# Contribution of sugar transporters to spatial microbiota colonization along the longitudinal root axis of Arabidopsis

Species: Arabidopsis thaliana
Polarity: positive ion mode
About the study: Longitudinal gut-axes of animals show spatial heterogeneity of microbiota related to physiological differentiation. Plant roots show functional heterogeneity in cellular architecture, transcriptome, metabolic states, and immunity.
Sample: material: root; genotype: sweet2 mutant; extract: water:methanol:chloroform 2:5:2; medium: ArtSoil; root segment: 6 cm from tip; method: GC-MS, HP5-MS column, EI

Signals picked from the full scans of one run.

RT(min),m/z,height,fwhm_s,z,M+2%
11.25,202.1,1.5e4,2,1,26
11.25,73.1,9.5e4,3,1,-
11.27,156.1,2.8e5,2,1,5
11.27,258.1,3.3e4,2,1,9
11.27,230.1,2.4e4,2,1,-
11.28,84.1,2.1e4,2,-,-
11.33,174.1,1.3e5,2,1,8
11.33,304.1,4.4e4,2,1,14
11.39,173.1,5.2e4,2,1,7
11.39,155.1,3.8e4,2,-,-
11.39,97.1,3.4e4,2,1,23
11.39,159.1,1.7e4,2,1,8
11.39,231.1,1.6e4,2,1,7
11.39,83.1,1.5e4,2,-,-
11.39,213.1,1.5e4,2,1,27
11.39,157.1,1.5e4,2,1,-
11.39,117.0,2.5e4,2,1,-
11.39,229.2,2.1e4,2,1,-
11.39,245.1,1.7e4,2,1,6
11.46,73.1,1.3e5,2,1,-
11.46,263.2,9.3e5,2,1,6
11.46,278.2,1.6e5,2,1,6
11.46,207.1,1.9e4,2,1,8
11.46,247.1,1.5e4,2,1,14
11.51,239.0,2.7e4,2,1,10
11.51,342.2,1.3e4,2,-,-
11.62,221.1,2.2e4,2,1,12
11.69,217.1,1.6e4,2,1,11
11.79,383.2,2.2e4,2,1,9
11.79,363.1,2.0e4,2,1,5
11.80,148.1,1.9e5,2,1,-
11.80,174.1,8.4e4,2,1,5
11.80,133.1,1.7e4,2,-,-
11.88,71.1,1.7e4,2,-,-
11.88,85.1,1.3e4,2,-,-
11.93,159.1,1.5e4,2,1,9
11.94,306.1,1.4e4,2,-,-
11.94,205.1,1.3e4,2,1,-
11.94,117.0,1.3e4,2,-,-
12.04,342.1,3.8e4,1,1,18
12.04,239.0,2.8e4,1,1,11
12.18,246.1,1.4e5,2,1,9
12.18,73.1,5.0e4,2,-,-
12.18,128.1,2.7e4,2,-,-
12.18,156.1,2.3e4,2,1,20
12.18,230.1,1.6e4,2,1,13
12.50,221.1,2.2e4,2,1,14
12.50,355.1,6.2e4,2,1,24
12.50,281.0,1.9e4,2,1,20
12.50,401.0,1.5e4,2,1,30
12.67,73.1,5.6e4,2,-,-
12.67,116.1,3.6e4,2,-,-
12.67,231.1,3.6e4,2,1,12
12.67,132.1,2.2e4,2,-,-
12.67,141.1,1.9e4,2,-,-
12.67,188.1,1.7e4,2,-,-
12.67,117.1,1.2e4,2,-,-
12.82,103.0,1.3e4,2,1,-
12.82,217.1,1.5e4,3,1,12
12.86,173.1,2.6e4,2,1,11
12.86,155.1,1.5e4,2,-,-
12.86,156.1,1.9e4,2,-,-
12.90,268.1,1.5e4,2,1,14
12.91,277.2,3.8e4,2,1,9
12.91,292.2,1.7e4,2,1,9
12.96,97.1,2.2e4,2,1,22
13.02,100.1,3.4e4,2,-,-
13.04,204.1,1.2e5,2,1,9
13.04,217.1,1.1e5,2,1,10
13.04,73.1,9.6e4,2,1,-
13.04,333.2,3.1e4,2,1,14
13.04,191.1,2.4e4,2,1,9
13.04,129.0,1.9e4,2,-,-
13.04,189.0,1.7e4,2,-,-
13.04,103.0,1.3e4,2,1,-
13.25,203.1,1.6e4,2,-,-
13.25,191.1,1.5e4,2,1,-
13.26,217.1,1.7e5,2,-,-
13.26,73.1,1.2e5,2,1,-
13.26,205.1,8.4e4,2,1,14
13.26,319.1,7.4e4,2,1,16
13.26,103.0,6.1e4,2,1,7
13.26,307.1,5.0e4,2,1,16
13.26,218.1,4.6e4,2,-,-
13.26,129.0,4.1e4,2,-,-
13.26,189.0,3.5e4,2,1,-
13.26,204.1,3.1e4,2,-,-
13.26,219.1,1.7e4,2,1,-
13.26,133.0,1.6e4,2,-,-
13.26,277.1,1.4e4,2,-,-
13.26,243.1,1.2e4,2,1,22
13.26,332.1,1.2e4,2,-,-
13.26,117.0,2.4e4,2,1,11
13.27,128.0,2.7e4,2,-,-
13.27,186.1,4.4e4,2,1,-
13.27,155.0,4.2e4,2,-,-
13.27,171.0,1.5e4,2,-,-
13.27,146.1,1.4e4,2,-,-
13.42,117.0,1.6e4,2,1,-
13.51,292.1,1.7e4,2,1,17
13.52,217.1,3.5e4,2,-,-
13.52,205.1,3.3e4,2,1,-
13.52,333.1,2.0e4,2,-,-
13.52,103.1,1.4e4,3,1,-
13.53,299.1,2.6e4,2,1,-
13.53,357.1,2.4e4,2,1,16
13.56,156.1,3.1e5,2,1,5
13.56,73.1,1.5e5,2,-,-
13.56,155.1,1.5e5,2,-,-
13.56,245.1,9.3e4,2,1,10
13.56,203.1,4.0e4,2,-,-
13.56,131.0,2.9e4,2,-,-
13.56,128.0,2.5e4,2,-,-
13.56,347.2,2.4e4,2,1,15
13.56,74.1,2.2e4,2,-,-
13.56,229.1,2.0e4,2,-,-
13.56,145.1,1.6e4,2,-,-
13.56,126.0,1.5e4,2,-,-
13.56,227.1,1.4e4,2,-,-
13.56,114.1,1.3e4,2,-,-
13.56,139.0,1.2e4,2,-,-
13.56,100.0,1.2e4,2,-,-
13.56,133.0,1.6e4,3,-,-
13.57,232.1,2.5e4,2,1,12
13.58,217.1,2.2e5,1,1,10
13.58,450.2,2.1e4,2,1,24
13.58,305.1,1.4e4,1,1,19
13.58,191.1,1.4e4,1,1,13
13.75,292.1,1.4e4,2,1,15
13.84,334.2,1.2e4,2,1,20
13.89,221.1,2.2e4,2,1,13
13.89,430.1,1.9e4,2,-,-
13.89,429.1,3.8e4,2,-,-
13.89,355.1,2.2e4,2,1,27
13.89,341.0,1.5e4,2,1,26
13.97,204.1,1.8e4,2,-,-
14.01,73.1,7.1e4,2,1,-
14.01,211.0,1.6e4,2,1,18
14.01,273.1,1.3e5,2,1,10
14.01,347.1,3.0e4,2,1,19
14.01,375.1,2.7e4,2,1,18
14.01,363.2,2.7e4,2,1,17
14.01,465.2,1.3e4,2,1,23
14.08,258.2,5.8e4,2,1,5
14.08,285.2,2.0e4,2,1,6
14.08,117.0,1.9e4,4,-,-
14.10,217.1,1.5e4,2,-,-
14.28,73.1,1.6e5,2,1,-
14.28,173.0,1.3e5,2,1,6
14.28,157.0,9.2e4,2,1,6
14.28,316.1,8.2e4,2,1,11
14.28,129.0,3.0e4,2,-,-
14.28,133.0,1.7e4,2,-,-
14.28,290.1,1.7e4,2,1,13
14.28,231.1,1.4e4,2,-,-
14.28,89.0,1.3e4,2,1,17
14.29,246.1,2.0e4,2,-,-
14.29,117.0,1.4e4,3,1,22
14.35,245.1,5.6e4,6,-,-
14.50,173.0,2.5e4,2,1,-
14.50,157.0,1.7e4,2,1,9
14.51,316.1,1.4e4,2,-,-
14.53,217.1,4.2e4,2,-,-
14.53,103.1,3.2e4,2,1,-
14.53,307.1,3.1e4,2,1,15
14.59,217.1,5.3e4,3,1,-
14.59,205.1,3.4e4,2,1,-
14.59,275.1,2.3e4,2,1,-
14.59,219.1,1.8e4,2,-,-
14.59,292.1,1.7e4,2,1,16
14.59,247.1,1.5e4,2,1,13
14.59,157.0,1.3e4,2,-,-
14.59,305.1,1.2e4,2,-,-
14.59,73.1,1.9e5,2,1,-
14.59,261.1,3.1e4,2,-,-
14.59,146.1,2.2e4,2,-,-
14.59,133.0,1.5e4,3,-,-
14.60,331.1,2.2e5,2,1,16
14.60,188.1,7.7e4,2,-,-
14.60,431.2,6.3e4,1,1,22
14.60,187.1,5.9e4,2,-,-
14.60,446.2,5.8e4,1,1,22
14.60,243.1,5.0e4,2,1,-
14.60,189.1,4.7e4,2,-,-
14.60,100.0,4.2e4,2,-,-
14.60,201.1,3.2e4,2,-,-
14.60,316.1,2.6e4,2,-,-
14.60,171.0,2.3e4,2,-,-
14.60,173.1,1.7e4,2,-,-
14.60,245.1,1.7e4,2,-,-
14.60,356.2,1.6e4,2,-,-
14.60,330.1,1.5e4,1,-,-
14.60,130.0,1.3e4,2,-,-
14.60,190.1,1.3e4,2,-,-
14.60,357.1,2.0e4,2,1,29
14.60,103.0,2.4e4,3,1,-
14.61,307.1,2.6e4,3,1,14
14.64,428.2,1.9e4,2,1,25
14.64,518.3,3.0e4,2,1,29
14.68,204.1,1.8e5,2,1,9
